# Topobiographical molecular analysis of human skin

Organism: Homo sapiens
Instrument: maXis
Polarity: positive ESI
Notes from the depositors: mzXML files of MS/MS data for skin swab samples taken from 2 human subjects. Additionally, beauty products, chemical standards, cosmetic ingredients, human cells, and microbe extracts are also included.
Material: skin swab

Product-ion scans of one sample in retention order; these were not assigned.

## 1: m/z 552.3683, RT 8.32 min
102.0673 11
131.0695 9
133.0832 25
153.0938 6
168.1062 6
177.1083 12
221.1327 11
232.1373 6
243.1477 15
245.0310 5
298.3056 6
310.1895 6
317.6998 8
353.2098 9
355.8033 7
414.7566 5
415.2435 7
471.3323 5
521.1144 6
540.8986 44
541.4017 33
541.9026 18
543.3796 24
543.8770 10
544.3823 13
544.8847 5
549.4133 60
549.9165 100
550.4169 43

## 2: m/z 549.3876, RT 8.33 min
102.0653 11
118.0978 13
133.0842 41
175.0903 11
177.1109 32
227.1232 18
245.1411 15
259.2068 12
265.1559 11
271.2837 13
338.1029 12
341.3015 18
383.7569 12
397.2876 13
414.7492 13
417.2431 15
417.7427 15
425.2244 11
465.8448 13
474.3107 12
511.3940 25
512.3975 33
513.3713 11
513.8373 12
540.9023 100
541.4019 54
541.9047 23
542.4199 12
543.3809 49
543.8778 19
547.3439 20
547.4432 12

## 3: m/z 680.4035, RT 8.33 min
101.0588 4
105.0327 11
111.0418 4
177.0889 34
178.0902 8
183.1016 4
337.1023 40
338.1051 10
341.2652 27
342.2653 4
365.1331 100
366.1375 24
367.1372 5
377.1938 15
378.1905 6
506.2535 4
541.3723 11
663.4084 10
664.4128 3

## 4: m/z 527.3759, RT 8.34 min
102.0673 11
133.0858 19
177.1078 10
223.1654 6
227.1201 8
318.1995 6
328.2756 6
333.7702 6
339.7060 6
341.3410 10
377.2154 6
384.2400 20
384.7351 6
392.7405 11
393.2476 10
395.2237 9
421.2377 7
421.8325 7
422.3472 7
475.8534 7
507.2919 8
510.8735 9
511.3979 7
517.8697 7
518.8868 100
519.3867 54
519.8898 32
520.3897 10
521.1006 6
521.3647 57
521.8658 18
522.3603 8
523.2652 7
524.3575 8
524.7468 7

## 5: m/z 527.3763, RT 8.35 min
102.0673 6
133.0817 18
168.1036 5
177.1097 6
208.1346 6
221.1397 11
275.2375 5
299.3331 6
339.7207 7
341.3415 9
356.2908 5
377.2142 6
384.2315 15
385.2316 5
392.7500 9
395.7278 6
396.2342 6
415.2572 5
421.2354 8
509.4070 5
510.3789 9
518.8876 100
519.0320 5
519.3893 72
519.8843 24
520.3926 8
521.3652 39
521.8652 26
522.3538 8
524.3586 6
524.4238 9
524.8653 9

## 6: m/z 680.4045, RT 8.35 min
105.0321 9
123.0412 4
177.0887 53
178.0931 8
337.1016 36
338.1047 14
341.2658 26
342.2682 10
365.1335 100
366.1386 20
377.1940 29
378.1979 6
541.3693 9
663.4086 9
664.4143 5

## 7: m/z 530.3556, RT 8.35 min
102.0693 8
124.0787 15
133.0843 33
134.0873 16
161.1229 11
230.1513 8
317.6961 8
333.1812 12
333.7848 9
351.1979 10
358.1885 11
366.1377 9
384.2370 11
385.2422 9
392.7498 18
394.1829 8
397.2401 8
399.8159 8
457.2681 10
518.5124 11
518.8898 64
519.3904 73
519.8891 25
521.3640 47
521.4184 10
521.8660 34
522.3586 18
522.3995 9
527.2228 9
527.4016 100
527.9001 79
528.4022 49

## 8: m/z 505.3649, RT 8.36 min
127.1425 7
133.0921 13
144.0699 7
146.0935 8
177.1073 14
188.1043 7
203.1425 8
243.1517 8
333.1870 11
362.2231 12
370.7365 7
373.2167 11
379.7481 9
392.7474 7
399.8136 7
400.3210 7
400.8224 7
468.3307 7
488.3540 12
488.8548 7
496.3714 7
496.8722 100
497.0228 7
497.3748 81
497.8773 24
498.3776 9
498.8817 7
499.3480 76
499.8507 40
500.3578 7
500.4460 7
502.0351 8

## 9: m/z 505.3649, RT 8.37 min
102.0653 5
133.0799 9
134.0926 5
141.1119 5
177.1121 8
196.1230 4
221.1369 7
252.1560 6
261.1311 4
265.1591 4
298.1683 4
309.1968 4
318.1996 4
319.1863 4
333.1822 6
339.7208 5
351.1310 4
360.3630 4
362.2337 5
370.7380 16
371.2311 5
373.2085 10
377.2105 4
385.3673 5
488.3592 8
496.8745 100
497.3746 44
497.8754 34
498.3765 6
498.8838 5
499.3532 39
499.8554 27

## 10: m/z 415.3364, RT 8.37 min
91.0570 31
95.0420 38
95.0846 30
99.0806 34
105.0699 36
110.0991 31
116.0649 31
117.0663 34
119.0786 33
123.0775 36
129.0710 30
141.1150 38
146.1007 38
151.1518 30
157.0975 55
158.1583 30
160.1171 38
162.0955 38
171.1124 34
173.1024 38
175.1112 61
182.1103 33
199.1443 30
213.1570 38
217.1946 34
233.2291 30
239.1874 31
252.1939 48
273.0222 30
362.3207 33
380.3356 48
397.3449 33
401.2090 100
413.1674 39
413.2781 42
413.3133 31

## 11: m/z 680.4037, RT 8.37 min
105.0315 15
106.0360 4
111.0409 6
123.0452 4
125.0973 3
177.0891 36
178.0904 9
337.1030 49
338.1051 20
339.0960 3
341.2680 19
342.2698 9
365.1337 100
366.1367 28
367.1405 3
368.1530 4
377.1934 27
378.2060 4
523.2476 4
541.3723 10
542.3777 6
663.4043 7
664.4115 4
677.4542 5
678.4661 4

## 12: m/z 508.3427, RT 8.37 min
113.1385 10
133.0851 19
177.0880 10
177.1120 14
274.1765 11
337.1131 10
341.3399 26
362.2222 20
371.2342 11
373.2051 18
373.7135 13
377.2069 11
386.3745 12
402.2767 10
415.2557 10
453.8523 11
467.3539 12
469.2757 11
496.8724 68
497.3749 58
497.8776 55
498.3750 16
499.3509 100
499.8489 61
500.3536 26
505.3855 73
505.6127 12
505.8913 87
505.9586 10
506.2628 12
506.3876 39

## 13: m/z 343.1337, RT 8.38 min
91.0505 6
105.0316 46
123.0753 6
125.0995 6
127.1089 6
139.1092 7
163.0734 100
164.0754 37
172.1203 6
198.1831 6
261.1054 5
276.1255 6
309.2098 5
311.2233 6
325.2390 6
327.0737 5

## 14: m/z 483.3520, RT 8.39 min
115.0774 8
133.0814 8
141.1120 32
144.0724 8
195.1413 10
210.1127 9
217.0276 8
254.1397 11
283.1705 10
296.1907 8
340.2075 16
341.1992 8
349.2224 11
351.0415 8
351.1939 13
351.6965 11
352.2122 9
419.2234 10
421.2694 8
423.4062 9
435.3533 13
464.5071 10
465.3774 14
474.8600 88
475.3611 52
475.8616 15
476.3646 8
477.3376 100
477.8366 53
478.3376 13

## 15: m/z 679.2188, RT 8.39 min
177.0909 7
337.1017 64
338.1070 18
339.1100 4
365.1324 100
366.1373 21
367.1379 4
377.1909 5

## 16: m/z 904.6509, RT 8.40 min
123.0445 35
129.9829 24
133.0888 24
134.0881 31
141.1143 30
159.0999 30
164.1116 29
175.0988 24
177.0881 26
177.1131 40
221.1341 29
227.0313 30
231.0935 24
235.0728 24
243.1828 24
289.2348 25
295.7427 24
309.1781 26
321.2464 26
337.0949 56
341.2801 31
354.2263 30
366.1387 25
441.2682 28
497.7769 25
501.3496 26
550.6455 31
573.4194 25
580.5015 25
587.3926 26
595.3636 29
766.4050 28
799.6500 26
887.6632 100
888.6721 69
902.6887 31

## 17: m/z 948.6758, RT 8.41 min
117.0889 49
211.1313 33
253.1420 35
292.1623 46
370.8781 40
443.3337 35
458.0808 37
466.9572 42
511.3170 40
561.4093 33
581.3928 44
605.3851 28
628.3845 35
633.4301 65
847.6254 35
853.5688 33
931.6854 100
932.7015 74
945.6649 25
945.7527 32

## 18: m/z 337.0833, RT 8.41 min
123.1128 29
135.1145 28
136.1193 40
149.1311 29
151.0638 28
151.1102 29
151.1445 28
181.1565 32
182.9834 28
185.1683 29
191.1790 28
193.9739 29
198.1860 34
200.9469 29
226.2094 34
237.2175 32
249.7969 31
255.0658 38
256.2610 28
268.2679 34
303.3041 71
305.3102 37
311.8761 35
321.3094 100
322.3106 29

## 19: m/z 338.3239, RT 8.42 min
111.1170 32
112.1089 28
114.0879 28
123.1107 35
125.0996 25
125.1330 59
135.1153 33
136.9673 25
139.1070 35
141.1049 31
143.1314 41
153.1259 25
156.1297 32
165.1609 23
177.1633 23
180.1785 25
188.9999 25
212.1943 23
227.2082 31
251.2366 25
282.2705 31
296.2935 27
303.3032 97
304.3037 27
306.3081 29
321.2322 28
321.3100 100
322.3116 60
326.1541 25

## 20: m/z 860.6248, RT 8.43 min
133.0845 59
156.0353 20
157.1000 24
175.0948 21
177.1093 21
187.0044 26
199.1613 26
266.1672 20
303.1118 25
309.1785 23
309.2834 22
315.1783 25
365.1290 25
386.3634 21
437.8087 23
473.8004 21
519.3604 33
521.0875 24
535.3298 24
570.3291 23
591.3973 25
603.2973 20
661.6011 20
681.4982 20
732.4662 24
825.5327 23
843.6351 100
844.6472 14
845.6429 32
857.6457 22
858.5610 19
858.7057 20

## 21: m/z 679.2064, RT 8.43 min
119.0570 3
177.0877 6
337.1023 68
338.1083 18
339.1071 5
365.1329 100
366.1369 37
377.1866 5
541.3671 5
677.4348 6

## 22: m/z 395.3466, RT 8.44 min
95.0828 44
105.0682 52
109.0977 24
115.0561 36
121.0989 26
131.0827 48
133.1003 49
135.1120 24
143.0824 41
145.1003 66
146.1012 31
147.1163 76
148.1191 31
149.1298 31
157.0982 27
159.1149 100
161.1310 26
173.1286 34
187.1462 35
195.1179 54
199.1477 31
203.1810 36
213.1587 32
217.2004 24
227.1765 29
241.1888 45
247.2340 30
255.2076 57
256.2111 29
275.2698 40
287.2709 26
289.2869 38
297.2549 25
301.2855 26
329.3096 35
393.2963 34

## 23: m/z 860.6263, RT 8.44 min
103.0519 17
133.0839 40
141.1119 17
177.1079 23
190.1358 16
221.0883 14
221.1371 12
225.1420 16
233.1137 21
325.2784 14
341.3366 22
342.3514 15
351.2651 15
365.1365 11
375.2288 14
397.2293 9
408.8648 14
424.3314 14
429.3796 17
563.4991 15
577.3394 14
591.3591 15
603.3557 14
667.5308 19
694.4880 14
706.4853 15
795.5565 14
799.6088 10
843.6355 100
844.6469 37
845.6418 14
855.3818 14
857.5824 14
858.6207 15

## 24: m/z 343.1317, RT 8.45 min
105.0307 45
106.0381 8
135.0382 7
163.0728 100
164.0777 25
195.1441 6
221.1504 7
240.2319 11
258.8966 7
309.2006 10
327.0702 7
341.2636 5

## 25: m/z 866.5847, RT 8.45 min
139.1092 62
142.9435 59
149.0909 66
153.1283 62
173.1548 66
177.0854 78
256.1591 75
297.0913 75
351.2165 66
370.0323 66
377.1915 50
383.1303 81
413.2590 94
413.3578 75
423.1977 91
445.2823 69
490.3614 62
510.2564 59
511.3843 88
514.4371 66
552.3916 66
557.4169 72
661.4269 75
735.9568 59
745.3499 59
852.5698 66
862.6734 100
862.7825 47
863.6751 78
863.9777 53
864.5521 47
864.6511 59
864.7166 97

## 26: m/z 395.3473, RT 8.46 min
95.0830 17
105.0687 23
107.0841 11
109.0994 12
111.1142 14
117.0686 28
119.0824 19
131.0837 32
133.0996 60
137.1309 15
145.0988 100
147.1149 42
151.1443 18
157.0987 21
159.1145 69
161.1302 29
173.1311 17
177.0878 14
185.1286 11
187.1428 20
199.1464 21
201.1594 13
213.1626 17
215.1767 17
227.1758 12
241.1943 26
247.2404 25
255.2090 24
261.2535 17
275.2701 23
276.2719 17
287.2697 21
289.2849 19
297.2539 11
301.2854 19
329.3179 15

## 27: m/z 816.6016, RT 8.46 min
111.0420 17
117.0895 27
126.0977 15
133.0878 41
161.1199 15
179.1204 14
191.0965 17
191.1377 15
221.1359 15
255.2117 15
265.1481 17
309.1906 30
311.2654 15
329.2419 15
342.3480 17
354.2224 15
365.1318 20
384.2050 15
385.2385 13
385.3612 27
407.2766 20
426.2666 15
475.2596 13
475.2900 17
477.3454 23
478.3523 15
485.3110 15
491.4449 14
547.3207 22
690.6684 14
781.6119 15
799.6066 100
800.6299 26
801.6145 28
804.3680 15
814.5341 15

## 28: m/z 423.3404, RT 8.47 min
91.0522 12
105.0710 11
107.0815 14
109.1009 11
121.0989 13
133.0972 23
145.0978 10
147.1185 24
148.1190 14
150.1342 11
161.1302 24
163.1482 18
175.1481 16
189.1638 12
191.1779 11
193.1545 17
201.1625 14
205.1574 13
205.1913 17
215.1784 17
217.1912 33
219.1707 17
231.1656 11
231.2089 15
245.2225 21
259.2389 12
272.2409 14
313.2533 11
321.2517 11
327.2655 100
328.2679 28
335.2685 10
337.1063 18
339.2637 31
340.2708 14
405.3366 10

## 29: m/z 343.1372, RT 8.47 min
91.0513 5
105.0312 47
106.0347 6
111.0797 5
130.0531 6
163.0728 100
164.0789 16
165.0757 10
184.9789 5
205.1452 5
211.1573 5
269.1791 5
291.1890 9
311.2198 7
329.2022 6
341.3020 6

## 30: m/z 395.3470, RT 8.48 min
91.0523 33
105.0693 37
107.0827 21
109.0974 22
111.1135 30
117.0688 20
119.0834 32
129.0673 24
131.0820 32
133.1003 51
145.0991 100
147.1138 63
157.0994 50
159.1143 79
160.1176 38
171.1098 22
173.1297 46
187.1463 20
195.1229 36
199.1460 26
201.1604 47
207.2072 22
213.1598 27
214.1678 20
215.1779 36
227.1789 32
235.2420 21
241.1950 40
242.2028 22
255.2075 45
256.2067 21
269.2200 27
275.2691 32
290.2873 20
297.2531 21
329.3170 24

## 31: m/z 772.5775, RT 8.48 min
95.0827 15
117.0904 20
133.0846 27
151.0907 14
159.0121 12
177.1077 21
184.0796 16
189.1174 14
221.1386 18
233.1471 15
253.2946 11
265.1555 11
277.2136 14
285.2904 14
310.2105 12
313.1624 16
321.1643 11
337.1067 12
362.9265 12
366.1357 20
468.3717 11
503.3002 18
565.4346 11
569.2942 12
576.5179 12
579.4781 11
625.4473 15
625.4921 13
667.5280 16
709.4848 12
752.7446 12
755.5866 100
756.5876 74
757.5966 22
769.5767 20
770.9247 12

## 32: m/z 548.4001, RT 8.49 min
105.0678 21
115.1104 25
123.0797 20
133.0976 22
137.0976 17
173.1528 50
176.0999 19
181.1190 20
189.1033 21
214.1551 19
231.1924 19
233.1698 21
234.1752 17
241.1871 31
259.2038 19
259.9085 19
269.7130 36
270.2141 17
272.1950 23
272.7004 21
277.2183 45
295.2207 54
327.7662 17
337.0989 29
338.0921 18
365.1304 31
473.8911 19
487.2993 19
533.4592 25
536.9915 21
539.9091 100
540.4164 55
540.9113 31
542.3846 34
542.4773 23
542.8889 33

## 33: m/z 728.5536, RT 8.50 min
102.8865 20
111.0441 14
117.0902 18
131.0663 20
145.1028 16
147.1157 16
151.1078 14
153.1185 17
177.1092 27
191.1295 14
219.1210 17
222.1450 15
277.1805 14
337.1036 70
337.8217 14
338.1058 20
338.2201 14
412.8648 15
459.2729 24
477.3251 14
521.3959 16
522.3815 17
545.3629 14
547.8264 14
550.4961 14
558.3749 14
571.4880 15
607.4453 15
623.5120 14
667.4846 16
671.7650 15
694.4724 14
711.5585 100
712.5587 58
713.5624 24
725.5759 24

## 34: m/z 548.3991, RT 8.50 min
101.0935 10
115.1108 19
116.1120 10
117.0900 17
118.0935 10
173.1528 25
199.1471 10
231.1971 12
233.1730 12
269.7152 26
271.2380 11
277.2121 13
295.2265 41
299.2441 10
311.9112 9
337.1066 17
359.2558 19
365.1327 11
365.7727 10
388.2844 11
393.3428 10
465.2274 9
533.4550 19
534.4567 10
539.9088 100
540.4123 48
540.6836 10
540.9154 25
542.3892 28
542.8953 20
543.3961 13
545.3871 13
545.8719 12
546.3569 14

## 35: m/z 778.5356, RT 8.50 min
98.9165 42
173.1339 42
235.1581 37
243.1332 47
256.0637 40
309.1994 35
313.2751 37
333.2874 35
337.1008 63
349.1890 33
365.1400 72
366.1364 68
377.2225 33
386.3788 42
389.2644 49
415.2598 33
426.3857 33
433.3479 33
435.3326 33
465.3174 61
466.3301 35
467.2064 37
523.1635 39
575.3871 33
589.8508 40
713.5046 35
731.3902 39
733.4348 40
739.3912 42
759.5895 60
760.7462 33
766.5699 33
774.6208 100
775.5156 33
775.6110 47
776.4715 33

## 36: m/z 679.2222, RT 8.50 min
177.0893 3
337.1020 44
338.1066 11
365.1328 100
366.1366 28
367.1373 6

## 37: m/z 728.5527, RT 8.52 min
97.0983 4
125.0907 5
133.0847 24
153.0988 5
171.1046 4
177.1101 18
183.2132 4
215.1367 4
221.1349 8
253.2938 7
265.1587 8
297.3127 7
309.1886 5
331.7321 4
337.1039 41
338.1119 6
341.3355 7
342.3375 7
366.1378 4
371.2251 6
385.3625 17
386.3629 5
388.2804 5
415.2468 5
427.3222 5
453.2492 7
459.2048 5
460.2731 7
509.3910 5
521.3749 5
570.4701 5
711.5587 100
712.5642 27
713.5626 7
725.5350 5
726.5751 6

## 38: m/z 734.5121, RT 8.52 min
116.0778 55
133.0837 52
138.0981 59
141.1143 43
185.1142 48
195.1358 50
226.0886 48
229.1511 45
234.0800 43
249.1029 48
259.9117 43
264.9327 52
323.2557 39
323.2914 45
342.1400 61
343.2884 52
386.3593 43
390.8546 43
421.2123 50
421.2408 52
422.7888 45
439.8117 45
479.2643 43
518.3315 43
539.2837 50
571.4664 30
578.4482 50
661.4576 48
723.9675 52
730.5206 50
730.5779 100
731.4708 95
731.6030 55
732.4745 82
732.5391 39

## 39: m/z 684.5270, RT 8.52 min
101.0575 14
115.0711 14
117.0914 16
123.0775 16
143.1028 16
149.0982 14
153.0545 14
166.1247 16
175.1330 16
185.1304 19
207.1291 18
215.1892 16
221.1422 16
227.1241 16
261.1097 16
265.1659 14
279.1567 16
309.1924 15
311.1953 15
319.0620 14
325.2820 17
333.1713 19
337.0948 27
341.3379 19
342.3570 14
365.1299 38
366.1398 34
367.1443 23
369.3137 17
415.2439 15
667.5295 100
668.5391 33
669.5325 16
670.5494 15
678.4754 14
683.0195 14

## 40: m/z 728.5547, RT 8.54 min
105.0678 16
133.0812 36
151.1127 21
171.1020 21
177.1039 17
192.9175 21
193.1247 18
215.1425 18
221.1120 21
221.1356 17
227.1299 14
232.9013 18
239.1444 17
271.1693 20
299.1544 17
337.1044 100
338.1039 26
341.3398 21
365.1332 39
366.1264 16
386.3593 18
401.3003 20
402.1810 17
413.2810 20
483.3775 17
505.3953 19
522.3951 17
568.4928 28
685.3701 16
692.5193 17
694.6033 16
709.4669 16
711.5568 98
713.5895 18
717.5198 16
726.2911 19
